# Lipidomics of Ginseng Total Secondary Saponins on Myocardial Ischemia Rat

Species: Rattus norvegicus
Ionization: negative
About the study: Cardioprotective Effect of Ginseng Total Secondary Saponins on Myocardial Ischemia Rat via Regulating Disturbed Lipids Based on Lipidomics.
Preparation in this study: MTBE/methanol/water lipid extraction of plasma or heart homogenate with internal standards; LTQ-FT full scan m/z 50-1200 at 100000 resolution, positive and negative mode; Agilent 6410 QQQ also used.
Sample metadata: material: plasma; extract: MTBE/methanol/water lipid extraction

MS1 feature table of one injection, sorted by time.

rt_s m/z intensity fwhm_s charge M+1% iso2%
820 859.920 4.8e3 6 1 39 -
820 725.510 4.5e3 13 - - -
820 860.840 4.1e3 7 - - -
820 859.416 4.0e3 7 3 237 -
820 860.894 3.8e3 6 - - -
820 860.015 3.7e3 5 2 86 -
820 859.934 3.5e3 7 3 78 -
820 859.946 3.5e3 8 3 78 -
820 860.885 3.4e3 6 - - -
820 859.998 3.4e3 9 2 78 -
820 859.313 3.1e3 6 1 57 -
820 860.965 2.7e3 5 - - -
820 860.068 2.6e3 5 2 116 -
820 859.977 2.6e3 8 1 80 -
820 859.366 2.5e3 8 - - -
820 860.192 2.5e3 9 3 129 -
820 859.234 2.4e3 6 1 75 90
820 860.948 2.4e3 6 - - -
820 859.198 2.4e3 7 3 245 -
820 860.940 2.3e3 8 - - -
820 859.130 2.2e3 7 3 182 -
820 859.219 2.2e3 8 3 214 -
820 860.343 2.2e3 5 2 151 -
820 861.105 2.2e3 5 2 88 -
820 861.013 2.2e3 6 - - -
820 859.333 2.1e3 6 - - -
820 860.261 2.0e3 7 3 248 -
820 859.244 1.8e3 7 - - -
820 859.090 1.7e3 6 3 167 -
820 861.121 1.6e3 5 2 134 -
820 859.048 1.6e3 5 3 197 -
820 861.535 1.3e3 5 - - -
821 860.813 4.2e3 7 - - -
821 860.858 3.2e3 8 - - -
821 859.377 3.0e3 6 2 144 -
821 860.087 2.4e3 7 3 80 -
821 860.922 2.3e3 8 - - -
821 860.993 2.2e3 5 - - -
821 860.383 1.8e3 5 2 152 -
821 860.309 1.7e3 8 - - -
821 859.000 1.6e3 6 3 179 -
821 859.077 1.5e3 9 3 227 -
822 985.638 5.7e3 12 - - -
822 888.715 4.8e3 7 - - -
822 828.570 4.6e3 66 - - -
822 860.032 3.1e3 8 3 80 -
822 860.281 1.2e3 5 - - -
823 934.642 3.0e3 7 - - -
823 728.642 2.9e3 4 - - -
823 882.704 2.1e3 5 - - -
824 873.678 6.0e3 6 - - -
824 907.622 4.2e3 14 1 58 77
824 831.661 2.9e3 18 - - -
824 941.638 2.3e3 20 - - -
826 771.639 4.2e3 5 - - -
826 1015.227 3.3e3 4 1 97 -
826 828.581 2.1e3 7 - - -
826 856.597 1.6e3 7 - - -
827 1042.247 3.8e3 4 - - -
827 1026.225 2.4e3 8 - - -
829 957.670 6.5e3 7 - - -
829 912.719 5.6e3 7 1 62 -
829 813.687 5.5e3 9 1 48 -
829 668.621 5.3e3 5 - - -
829 958.689 4.7e3 7 - - -
829 948.658 4.0e3 5 - - -
829 436.859 3.4e3 5 - - -
829 830.563 2.4e3 33 - - -
829 923.634 2.2e3 5 - - -
830 984.745 4.7e3 7 - - -
830 985.748 4.7e3 5 - - -
830 999.654 3.6e3 5 - - -
830 698.418 2.3e3 8 - - -
830 922.641 2.0e3 7 - - -
831 751.658 5.1e3 7 1 56 -
831 1010.761 4.7e3 7 - - -
832 855.661 2.2e3 37 - - -
833 719.631 4.8e3 7 1 65 -
833 696.607 3.8e3 4 - - -
833 871.551 1.7e3 4 - - -
833 923.585 1.5e3 30 - - -
834 890.683 4.5e3 7 1 53 -
834 966.720 3.2e3 7 - - -
834 832.597 2.0e3 44 - - -
835 916.704 5.8e3 7 1 63 -
835 804.564 1.2e3 14 - - -
838 742.500 3.7e3 78 - - -
838 805.581 2.5e3 21 - - -
838 786.640 2.1e3 4 - - -
839 942.718 3.6e3 5 1 46 -
839 816.533 2.3e3 4 - - -
840 743.653 3.8e3 8 - - -
840 628.414 1.8e3 10 - - -
840 713.444 9.6e2 16 - - -
841 716.634 6.8e3 8 1 50 26
841 680.657 4.4e3 7 - - -
841 682.636 4.4e3 5 - - -
841 794.651 2.7e3 5 - - -
841 922.581 2.5e3 27 - - -
841 828.581 2.1e3 24 - - -
842 986.762 6.6e3 8 1 60 -
842 966.664 1.9e3 12 - - -
843 877.697 5.2e3 8 1 51 -
843 955.713 5.0e3 7 - - -
843 710.623 4.9e3 5 - - -
843 748.571 2.0e3 14 - - -
844 942.816 5.0e3 5 - - -
845 744.424 2.1e3 19 - - -
845 847.647 1.6e3 19 - - -
845 699.421 1.3e3 14 - - -
846 829.583 2.0e3 22 - - -
846 413.279 1.2e3 9 - - -
847 851.565 3.3e3 52 - - -
847 856.615 1.0e3 9 - - -
849 836.564 9.6e2 7 - - -
850 1012.777 4.9e3 7 - - -
850 941.640 1.7e3 12 - - -
852 760.515 2.2e3 28 - - -
853 1118.265 3.3e3 4 - - -
853 1091.245 2.6e3 5 - - -
853 830.562 1.5e3 4 - - -
854 730.650 2.4e3 8 - - -
855 776.640 4.4e3 7 - - -
855 747.663 2.9e3 4 - - -
856 819.552 1.8e3 11 - - -
857 713.441 1.1e3 14 - - -
859 904.576 1.9e3 14 - - -
861 1014.793 2.8e3 12 - - -
861 832.612 1.7e3 48 - - -
861 895.554 1.4e3 11 - - -
862 816.532 2.1e3 16 - - -
862 713.457 1.3e3 16 - - -
864 710.667 2.0e3 9 - - -
868 828.576 1.6e3 11 - - -
870 712.639 4.8e3 7 1 54 -
870 941.639 1.6e3 19 - - -
871 964.777 2.5e3 7 - - -
873 858.713 5.0e3 7 1 55 -
873 778.563 1.6e3 7 - - -
877 792.533 3.5e3 9 - - -
877 894.550 3.1e3 14 - - -
878 831.663 1.5e3 16 - - -
879 904.575 2.2e3 9 - - -
879 847.583 1.8e3 33 - - -
880 871.583 2.1e3 30 - - -
880 951.681 1.4e3 10 - - -
881 988.728 2.6e3 10 - - -
882 985.799 3.4e3 5 - - -
882 829.581 1.2e3 15 - - -
884 1175.252 2.7e3 4 - - -
884 860.521 1.6e3 7 - - -
885 858.713 4.5e3 5 - - -
885 1173.253 3.5e3 4 - - -
885 678.502 1.7e3 50 - - -
886 871.553 1.6e3 14 - - -
886 713.454 1.0e3 14 - - -
887 1016.809 3.0e3 10 1 72 -
893 870.549 4.5e3 35 - - -
894 937.708 6.7e3 8 1 71 -
894 990.743 4.0e3 10 - - -
894 898.581 3.6e3 30 - - -
896 794.531 1.8e3 7 - - -
897 850.562 6.5e3 102 - - -
897 963.724 5.8e3 9 1 96 52
897 886.555 4.2e3 20 - - -
897 947.738 2.9e3 5 - - -
897 845.568 2.1e3 17 - - -
897 836.568 1.2e3 10 - - -
898 838.595 4.0e3 19 - - -
898 991.747 1.5e3 5 - - -
899 804.579 5.5e3 30 - - -
899 821.568 2.3e3 11 - - -
901 896.773 2.8e3 4 - - -
903 832.613 1.9e3 14 - - -
904 717.583 3.7e3 5 - - -
905 949.752 9.9e2 9 - - -
906 923.737 2.6e3 4 - - -
908 913.708 4.4e3 4 - - -
908 760.514 2.4e3 27 - - -
908 989.739 2.2e3 7 - - -
908 832.597 1.9e3 12 - - -
909 940.727 6.2e3 8 - - -
910 898.581 3.7e3 37 - - -
911 831.662 1.1e3 21 - - -
912 740.494 6.5e3 11 - - -
912 870.549 3.2e3 17 1 66 -
912 600.391 2.6e3 11 - - -
912 843.551 1.1e3 8 - - -
912 418.293 1.1e3 28 - - -
913 1013.830 6.0e3 8 1 80 -
913 853.579 5.9e3 11 1 31 -
914 904.576 2.8e3 5 - - -
914 871.583 2.5e3 9 - - -
914 817.536 1.7e3 9 - - -
915 828.555 6.1e3 8 - - -
915 820.565 3.5e3 19 - - -
915 829.582 9.0e2 8 - - -
916 844.565 3.7e3 16 - - -
916 896.774 2.1e3 8 - - -
917 965.740 2.4e3 8 - - -
